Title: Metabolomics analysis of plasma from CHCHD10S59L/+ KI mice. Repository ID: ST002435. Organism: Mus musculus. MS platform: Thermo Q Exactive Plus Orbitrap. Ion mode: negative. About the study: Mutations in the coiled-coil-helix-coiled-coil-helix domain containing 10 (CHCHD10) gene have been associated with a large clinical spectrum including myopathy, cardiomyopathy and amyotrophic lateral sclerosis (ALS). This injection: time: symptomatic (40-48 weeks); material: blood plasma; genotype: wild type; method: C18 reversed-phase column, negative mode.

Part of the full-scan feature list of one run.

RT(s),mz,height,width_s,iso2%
106,225.897,1.0e6,12,-
106,188.056,9.3e5,5,-
106,215.868,5.6e5,11,-
107,356.112,2.6e5,6,-
107,161.849,3.9e5,12,-
107,342.825,1.9e5,11,-
107,143.034,2.9e5,9,-
107,197.902,5.2e5,12,-
107,163.846,4.2e5,12,-
107,164.926,2.2e5,12,-
108,217.865,4.0e5,10,-
108,118.926,3.9e5,2,-
108,233.931,2.8e5,13,-
109,209.833,6.8e5,12,-
109,178.017,5.5e5,10,-
109,261.851,4.4e5,12,-
109,290.089,6.0e5,8,-
109,227.894,3.7e5,11,-
110,179.936,2.3e5,12,-
110,90.932,2.0e5,13,-
110,175.024,4.8e5,12,-
110,216.099,2.4e5,5,-
110,342.120,7.0e5,7,-
110,352.854,5.8e5,11,-
110,99.924,5.0e5,5,-
110,118.926,3.9e5,1,-
111,281.036,5.4e5,5,-
111,367.927,2.8e5,4,-
111,162.893,2.5e5,219,-
111,180.066,2.0e5,7,-
111,387.985,5.5e5,3,-
111,118.926,4.2e5,2,-
111,147.029,3.3e5,6,-
111,200.056,1.9e5,4,-
112,174.955,6.9e5,13,-
112,403.904,3.7e5,4,-
112,341.030,3.8e5,5,-
112,333.094,3.2e5,5,-
112,163.940,2.3e5,13,-
112,190.928,2.0e5,11,-
112,405.901,3.3e5,4,-
112,377.956,2.2e5,3,-
113,99.924,4.9e5,1,-
114,285.062,3.2e5,6,-
114,99.924,4.7e5,4,-
114,224.023,5.2e5,10,-
114,347.110,4.7e5,3,-
114,179.841,3.0e5,6,-
114,68.994,8.2e5,40,-
114,245.983,6.9e5,5,-
114,160.998,2.4e5,5,-
114,243.968,2.3e5,5,-
114,400.021,2.0e5,3,-
115,231.899,8.8e5,5,-
115,265.879,5.9e5,5,-
115,229.069,5.8e5,3,-
115,232.998,4.7e5,6,-
115,202.964,3.8e5,5,-
115,210.972,2.6e5,6,-
115,263.882,5.5e5,5,-
115,203.972,2.1e5,5,-
115,263.008,2.1e5,3,-
115,189.040,1.9e5,5,-
115,225.909,6.3e5,5,-
115,273.888,4.5e5,5,-
115,59.012,7.2e5,4,-
115,258.004,3.0e5,3,-
115,177.844,2.5e5,17,-
116,171.027,7.6e5,5,-
116,118.926,4.2e5,5,-
116,245.947,4.3e5,5,-
116,222.989,3.9e5,5,-
116,297.945,2.8e5,5,-
116,291.040,2.3e5,3,-
116,245.043,2.2e5,3,-
116,199.037,6.4e5,10,-
116,245.967,3.6e5,5,-
116,185.962,3.6e5,4,-
116,96.949,2.2e5,2,-
118,364.890,2.4e5,7,-
119,118.926,4.1e5,3,-
121,235.072,2.6e5,5,-
121,99.924,5.1e5,5,-
121,118.926,3.9e5,2,-
122,261.851,3.4e5,83,-
122,130.050,8.4e5,5,-
123,118.926,3.6e5,1,-
123,73.028,9.0e5,4,-
123,99.924,4.8e5,7,-
123,259.999,2.9e5,3,-
124,253.919,1.1e6,5,-
126,118.926,3.5e5,1,-
126,221.066,4.0e5,5,-
126,96.949,3.3e5,3,-
127,118.926,3.7e5,2,-
128,164.947,1.9e5,13,-
128,239.903,5.6e5,83,-
128,90.026,5.2e5,17,-
128,231.854,2.2e5,49,-
129,303.084,3.7e5,6,-
130,219.077,5.1e5,4,-
130,118.926,3.6e5,3,-
130,99.924,4.6e5,3,-
133,99.924,4.4e5,2,-
133,118.926,3.8e5,5,-
133,114.933,6.7e5,22,-
133,251.864,2.9e5,4,-
133,253.861,2.5e5,4,-
135,99.924,4.4e5,1,-
136,99.924,4.4e5,2,-
138,103.919,1.0e6,225,-
138,99.924,5.2e5,5,-
139,253.919,7.1e5,6,6
139,222.989,2.8e5,6,-
139,227.905,7.4e5,7,62
140,247.963,5.7e5,6,-
140,118.926,3.7e5,5,-
141,61.987,2.8e5,24,-
142,122.893,5.1e5,173,-
143,164.947,3.1e5,16,-
143,204.892,3.6e5,43,-
144,183.876,4.2e5,45,-
144,98.963,6.4e5,48,-
144,97.958,5.7e5,48,-
144,96.949,4.5e5,1,-
145,358.811,3.1e5,48,-
146,247.839,7.2e5,36,-
147,226.918,2.2e5,53,-
147,96.949,2.8e5,2,-
147,213.888,7.2e5,58,-
148,196.885,4.3e5,51,-
148,216.909,2.5e5,32,-
149,145.050,4.9e5,6,-
150,239.887,2.5e5,43,-
150,259.816,2.3e5,69,-
150,114.933,7.0e5,14,-
150,255.822,6.2e5,81,-
150,180.912,2.8e5,45,-
150,237.888,2.1e5,43,-
150,243.878,2.1e5,34,-
151,202.108,7.0e5,12,-
151,390.108,6.4e5,13,-
151,61.987,2.7e5,16,-
151,443.019,2.4e5,10,-
152,159.029,3.3e5,12,-
152,90.026,4.8e5,38,-
152,157.862,3.7e5,7,-
153,273.073,8.3e5,5,-
153,257.819,5.9e5,81,-
153,99.924,4.6e5,2,-
153,118.926,3.5e5,5,-
153,263.044,2.2e5,5,-
154,260.024,7.4e5,8,-
155,164.947,3.2e5,25,-
156,118.926,3.4e5,2,-
157,291.865,2.4e5,50,-
159,118.926,3.1e5,1,-
160,96.949,3.2e5,2,-
160,61.987,2.5e5,3,-
161,118.926,3.1e5,2,-
161,114.933,5.4e5,3,-
162,61.987,2.6e5,6,-
163,114.933,5.7e5,154,-
163,118.926,3.1e5,4,-
163,115.039,2.7e5,14,-
168,118.926,3.0e5,3,-
168,147.065,2.0e5,2,-
169,99.924,4.2e5,3,-
169,118.926,3.1e5,1,-
169,147.065,2.5e5,3,-
169,61.987,2.4e5,6,-
170,164.947,2.1e5,13,-
171,99.924,4.3e5,1,-
171,173.008,2.8e5,13,-
171,118.926,2.7e5,3,-
172,145.050,3.8e5,5,-
172,118.926,3.2e5,2,-
173,129.018,2.1e5,19,-
174,188.002,7.5e5,7,-
174,118.926,3.0e5,4,-
176,99.924,4.5e5,3,-
176,267.074,4.2e5,10,-
177,113.023,3.1e5,20,-
178,99.924,4.4e5,3,-
181,118.926,2.8e5,3,-
183,99.924,4.6e5,2,-
183,118.926,2.7e5,3,-
184,118.926,2.9e5,6,-
185,113.023,2.8e5,5,-
186,103.039,5.0e5,3,-
188,103.039,5.0e5,6,-
192,90.932,2.1e5,55,-
193,118.926,3.1e5,10,-
194,103.039,4.4e5,2,-
195,90.026,3.2e5,37,-
197,205.935,2.2e5,197,-
199,157.862,4.3e5,156,-
200,168.835,1.2e6,180,-
200,103.039,4.3e5,24,-
200,118.926,2.5e5,1,-
200,387.115,4.0e5,1,-
201,61.987,2.5e5,24,-
201,144.922,7.1e5,151,-
201,136.891,3.5e5,8,-
201,113.925,2.5e5,3,-
202,172.829,8.8e5,181,-
202,324.914,5.4e5,5,-
202,326.911,4.9e5,5,29
202,256.105,4.5e5,5,-
202,288.937,3.3e5,5,-
202,318.010,3.1e5,6,-
202,118.926,2.7e5,3,-
202,353.021,2.1e5,6,-
202,428.068,5.1e5,4,-
202,299.936,4.1e5,5,63
202,474.074,3.8e5,4,7
202,355.000,3.2e5,6,-
202,123.901,2.5e5,24,-
202,298.966,2.2e5,6,-
202,342.992,2.1e5,5,-
202,360.957,2.0e5,7,-
202,232.059,8.5e5,5,-
202,147.044,4.1e5,3,-
202,297.939,3.7e5,5,-
202,370.128,3.3e5,7,-
202,113.925,2.5e5,2,-
202,248.033,2.3e5,5,-
203,294.030,3.2e5,6,-
203,99.924,5.7e5,23,-
203,142.050,2.4e5,7,-
205,98.955,3.6e5,15,-
205,118.926,2.6e5,2,-
206,257.819,2.8e5,37,-
206,147.065,2.3e5,5,-
207,207.836,9.1e5,110,-
207,118.926,2.8e5,2,-
210,99.924,4.3e5,1,-
211,118.926,2.7e5,4,-
211,205.839,9.4e5,110,-
212,90.932,2.0e5,21,-
212,163.846,2.0e5,105,-
215,118.926,2.6e5,3,-
216,118.926,2.7e5,2,-
218,270.121,3.7e5,5,-
226,103.039,3.4e5,1,-
227,245.114,5.1e5,6,-
228,209.833,3.3e5,110,-
229,227.894,2.4e5,112,-
230,99.925,4.5e5,24,-
230,113.023,2.7e5,41,-
230,198.936,9.5e5,176,-
231,197.902,3.4e5,197,-
231,113.023,3.2e5,21,-
232,352.854,5.4e5,112,-
232,236.930,2.0e5,179,-
233,270.121,2.5e5,5,-
233,170.941,2.0e5,157,-
233,103.039,3.3e5,12,-
233,118.926,2.8e5,28,-
233,225.897,6.5e5,198,-
235,142.050,2.7e5,15,-
235,117.055,5.7e5,6,-
236,90.026,2.8e5,16,-
236,179.936,2.7e5,197,-
242,90.026,2.6e5,28,-
245,139.006,2.4e5,10,-
247,103.039,3.0e5,14,-
249,90.932,1.9e5,9,-
253,103.039,3.0e5,6,-
256,235.072,2.4e5,6,-
257,118.926,2.5e5,10,-
259,103.039,2.7e5,1,-
259,163.941,2.4e5,197,-
259,233.931,3.0e5,198,-
261,103.039,3.1e5,168,-
262,118.926,2.4e5,8,-
264,90.932,1.9e5,18,-
264,217.865,4.9e5,110,-
268,118.926,2.5e5,2,-
268,61.987,2.6e5,71,-
269,118.926,2.6e5,3,-
269,117.018,1.9e5,10,-
271,117.018,2.1e5,1,-
271,99.924,4.7e5,40,-
272,118.926,2.6e5,14,-
275,381.178,2.5e5,5,-
277,215.868,7.7e5,110,-
281,117.018,2.5e5,10,-
283,90.932,2.0e5,5,-
284,117.055,6.1e5,4,-
284,113.925,2.1e5,20,-
284,285.910,2.3e5,110,-
285,117.018,2.7e5,12,-
285,118.926,2.7e5,6,-
286,90.026,2.4e5,159,-
291,117.055,1.0e6,4,-
291,241.921,2.2e5,4,-
291,159.065,2.1e5,8,-
291,174.828,3.4e5,177,-
291,261.978,2.8e5,4,-
292,118.926,2.7e5,2,-
293,309.110,6.3e5,3,-
294,117.018,2.5e5,7,-
294,118.926,2.6e5,3,-
299,118.926,2.6e5,3,-
299,113.925,2.3e5,15,-
300,164.071,6.2e5,5,-
300,236.093,4.1e5,5,-
300,118.926,2.6e5,3,-
303,118.926,2.7e5,1,-
303,113.925,2.6e5,11,-
305,117.018,2.4e5,14,-
306,118.926,2.6e5,3,-
308,365.948,4.8e5,3,59
308,118.926,2.5e5,2,-
308,386.006,3.3e5,3,-
308,401.925,2.9e5,3,99
308,277.060,7.5e5,3,32
308,375.977,2.2e5,3,27
311,132.867,2.4e5,73,-
312,118.926,2.7e5,3,-
314,134.874,2.3e5,31,-
314,136.871,2.2e5,62,-
314,119.034,4.4e5,154,-
314,113.925,3.2e5,5,-
314,118.926,2.4e5,1,-
315,187.061,6.7e5,4,-
315,136.891,3.6e5,13,-
315,445.129,3.3e5,3,-
315,390.017,2.0e5,4,22
316,261.042,5.9e5,4,28
316,287.044,5.6e5,5,-
316,710.181,3.1e5,3,-
316,506.090,3.1e5,3,-
316,259.018,2.6e5,2,-
316,491.126,2.2e5,3,-
316,553.099,2.0e5,3,-
316,700.152,1.9e5,2,37
316,116.049,8.9e5,3,-
316,61.987,3.4e5,148,-
316,142.065,2.4e5,3,-
316,204.080,2.1e5,3,-
316,394.011,7.2e5,5,-
316,117.018,3.8e5,6,-
316,351.014,2.7e5,5,41
316,349.011,2.1e5,5,-
316,552.096,6.7e5,3,-
316,333.041,6.5e5,5,-
316,336.950,3.5e5,4,105
316,358.235,3.2e5,3,-
316,357.021,2.4e5,5,-
317,249.063,3.3e5,3,-
317,118.926,3.0e5,3,-
317,339.058,2.1e5,6,-
317,117.918,2.0e5,31,-
317,340.944,2.5e5,4,-
319,113.925,3.0e5,3,-
319,118.926,2.8e5,1,-
319,206.045,3.4e5,4,-
320,194.045,5.1e5,4,-
320,118.926,2.6e5,2,-
320,119.034,5.0e5,109,-
321,204.981,8.7e5,6,-
321,118.926,2.6e5,3,-
322,172.829,8.7e5,119,-
322,113.925,2.6e5,3,-
323,197.807,2.5e5,29,-
323,301.057,7.7e5,3,-
325,195.810,2.1e5,28,-
325,118.058,3.3e5,8,-
325,261.978,2.8e5,11,-
326,185.042,2.6e5,7,-
326,118.926,2.7e5,3,-
327,146.053,2.1e5,32,-
328,118.926,2.8e5,2,-
329,205.839,6.6e5,87,-
330,118.926,2.9e5,3,-
332,197.902,3.0e5,108,-
332,118.926,2.7e5,3,-
333,367.199,5.9e5,3,-
333,122.893,4.3e5,107,-
335,125.023,3.1e5,6,-
335,118.926,2.8e5,3,-
335,209.833,2.2e5,100,-
336,207.836,6.4e5,106,-
338,158.081,8.5e5,3,-
338,195.077,2.8e5,5,-
339,174.828,3.5e5,97,-
339,225.088,3.2e5,5,-
339,286.091,6.3e5,3,-
339,184.061,5.1e5,4,-
339,271.015,3.0e5,4,-
339,118.926,2.8e5,2,-
339,318.029,2.8e5,3,-
339,317.021,2.1e5,3,-
339,168.835,1.1e6,124,-
340,151.039,6.4e5,3,-
340,118.926,2.8e5,1,-
341,304.106,1.9e5,3,-
342,176.038,5.1e5,4,-
